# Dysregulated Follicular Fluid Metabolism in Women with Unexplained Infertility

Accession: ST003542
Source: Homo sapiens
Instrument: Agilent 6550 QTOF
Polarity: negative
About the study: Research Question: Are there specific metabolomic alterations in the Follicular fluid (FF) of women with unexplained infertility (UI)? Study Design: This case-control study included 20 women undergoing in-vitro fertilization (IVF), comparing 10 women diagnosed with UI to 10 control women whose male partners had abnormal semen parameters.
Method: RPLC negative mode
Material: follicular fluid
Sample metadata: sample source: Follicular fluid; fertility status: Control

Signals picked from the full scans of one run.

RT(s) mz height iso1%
357 255.2259 8.8e2 -
357 152.8778 6.7e2 -
357 301.1144 5.2e2 -
357 551.0017 4.2e2 -
358 354.9879 1.4e3 -
358 228.9831 1.4e3 -
358 404.9933 1.0e3 -
358 469.0123 9.2e2 -
358 208.9793 8.2e2 -
358 249.1788 7.7e2 -
358 250.9909 7.0e2 -
358 266.8428 4.5e2 -
359 322.9868 1.5e3 -
359 347.2144 1.4e3 -
359 279.1538 1.0e3 -
359 504.9936 8.0e2 -
359 135.8902 5.6e2 -
359 497.1490 4.9e2 -
359 534.9974 4.8e2 -
360 163.8365 1.5e3 -
360 329.2253 1.5e3 -
360 226.9891 1.3e3 -
360 382.9837 1.2e3 -
360 460.9913 8.4e2 -
360 482.9898 7.7e2 -
360 210.9957 7.4e2 -
360 339.1726 7.0e2 -
360 198.9939 6.7e2 -
360 206.9817 5.9e2 -
360 334.2028 4.7e2 -
361 345.1992 1.4e3 -
361 162.0148 9.6e2 -
361 490.9872 9.4e2 -
361 272.9835 9.1e2 -
361 182.9813 9.0e2 -
361 202.9885 9.0e2 -
361 244.9758 8.3e2 -
361 221.1488 6.8e2 -
361 285.1201 6.6e2 -
361 161.8705 6.5e2 -
361 331.9726 6.4e2 -
361 491.0944 5.1e2 -
362 331.1790 2.6e3 -
362 220.8456 2.4e3 -
362 329.1691 1.8e3 -
362 318.9794 1.5e3 -
362 376.9847 1.3e3 -
362 240.9868 1.3e3 -
362 270.9753 1.2e3 -
362 547.0491 1.0e3 -
362 256.9752 8.0e2 -
362 299.8172 7.8e2 -
362 332.1882 6.7e2 -
362 238.9878 6.5e2 -
362 129.8896 5.3e2 -
362 207.0971 4.4e2 -
364 304.9775 2.4e3 -
364 222.8439 2.1e3 -
364 245.0854 2.0e3 -
364 189.8634 1.2e3 -
364 452.9910 1.1e3 -
364 416.9863 1.1e3 -
364 176.8312 9.4e2 -
364 181.8331 9.0e2 -
364 268.7944 8.6e2 -
364 262.7769 6.7e2 -
364 549.0492 4.9e2 -
364 208.9990 4.9e2 -
364 443.1615 4.8e2 -
365 383.1648 2.4e3 -
365 278.9831 1.9e3 -
365 365.1839 1.3e3 -
365 392.9888 1.2e3 -
365 464.9913 1.1e3 -
365 351.2099 9.8e2 -
365 283.2562 9.7e2 -
365 456.9890 9.7e2 -
365 246.9880 9.2e2 -
365 510.9905 8.6e2 -
365 451.0253 8.1e2 -
365 327.2036 8.0e2 -
365 367.2030 5.5e2 -
365 243.1540 5.5e2 -
365 545.0135 5.1e2 -
366 347.1785 1.8e3 -
366 136.8871 1.3e3 -
366 470.9954 1.0e3 -
366 313.0638 8.3e2 -
366 170.8655 7.5e2 -
366 142.9882 7.2e2 -
366 387.1747 7.1e2 -
366 171.0144 5.2e2 -
366 439.2392 5.2e2 -
367 331.1825 1.8e3 -
367 453.1222 1.5e3 34
367 348.9827 1.5e3 -
367 360.9869 1.4e3 -
367 391.2039 1.3e3 -
367 420.9923 1.3e3 -
367 402.9862 1.3e3 -
367 438.9958 1.2e3 -
367 384.9875 1.2e3 -
367 143.1026 1.1e3 -
367 448.9984 1.0e3 -
367 220.9759 8.8e2 -
367 224.8407 8.0e2 -
367 138.9169 7.9e2 -
367 533.0013 7.0e2 -
367 150.8799 6.5e2 -
367 322.1708 5.8e2 -
368 370.9878 1.3e3 -
368 256.9811 1.1e3 -
368 301.8180 1.1e3 -
368 262.8485 1.1e3 -
368 385.1666 1.0e3 -
368 498.9973 7.9e2 -
368 227.8746 6.9e2 -
368 170.9418 6.8e2 -
368 152.9918 6.6e2 -
368 386.1621 6.3e2 -
368 253.1285 6.3e2 -
368 132.9178 5.8e2 -
368 150.9762 4.7e2 -
368 175.8366 3.9e2 -
369 169.1183 2.0e3 -
369 329.1659 1.6e3 -
369 502.9963 8.7e2 -
369 350.1887 8.1e2 -
369 506.9915 7.4e2 -
369 522.9879 7.2e2 -
369 178.0588 6.7e2 -
369 131.8857 5.9e2 -
369 397.1688 4.6e2 -
369 158.9839 4.6e2 -
369 409.1639 4.4e2 -
370 265.8424 2.8e3 -
370 349.1920 1.7e3 -
370 292.9765 1.6e3 -
370 372.9865 1.4e3 -
370 348.1839 1.4e3 -
370 269.8305 1.3e3 -
370 490.0971 1.3e3 -
370 482.9997 1.2e3 -
370 242.0514 9.3e2 -
370 127.8659 9.0e2 -
370 444.9911 8.8e2 -
370 431.9963 8.7e2 -
370 140.9106 5.8e2 -
370 547.1868 5.7e2 -
370 260.7800 4.9e2 -
371 169.1164 2.0e3 -
371 432.9951 1.4e3 -
371 426.9895 1.2e3 -
371 262.9879 1.0e3 -
371 276.9859 9.8e2 -
371 504.9968 9.8e2 -
371 431.2087 6.5e2 -
371 154.9241 6.2e2 -
371 438.0133 6.2e2 -
371 555.0037 5.5e2 -
371 144.9893 5.2e2 -
371 283.1814 4.8e2 -
372 424.9837 1.1e3 -
372 186.9915 9.6e2 -
372 351.1191 9.6e2 -
372 241.0023 9.2e2 -
372 194.0766 8.2e2 -
373 186.8687 2.1e3 -
373 266.0957 1.5e3 -
373 414.9901 1.4e3 -
373 253.0762 1.0e3 -
373 267.1153 9.5e2 -
375 368.9807 1.5e3 -
375 299.8214 1.2e3 -
375 143.8827 1.0e3 -
375 230.9984 9.0e2 -
375 497.0044 8.0e2 -
375 514.9985 7.9e2 -
375 164.9908 6.7e2 -
375 411.1778 6.3e2 -
377 157.8574 1.8e3 -
377 470.9895 9.4e2 -
377 513.0097 9.0e2 -
377 209.8280 8.4e2 -
377 198.9486 7.7e2 -
377 168.9464 6.0e2 -
377 463.1448 5.9e2 -
378 489.2339 2.3e3 -
378 277.1733 2.0e3 -
378 298.9852 1.7e3 -
378 203.7933 1.5e3 -
378 450.9944 1.3e3 -
378 246.9865 1.0e3 -
378 425.1877 8.1e2 -
379 349.1036 1.8e3 -
379 492.9964 1.0e3 -
379 351.2082 9.4e2 -
379 530.9967 9.2e2 -
379 238.9847 8.2e2 -
379 168.9868 8.1e2 -
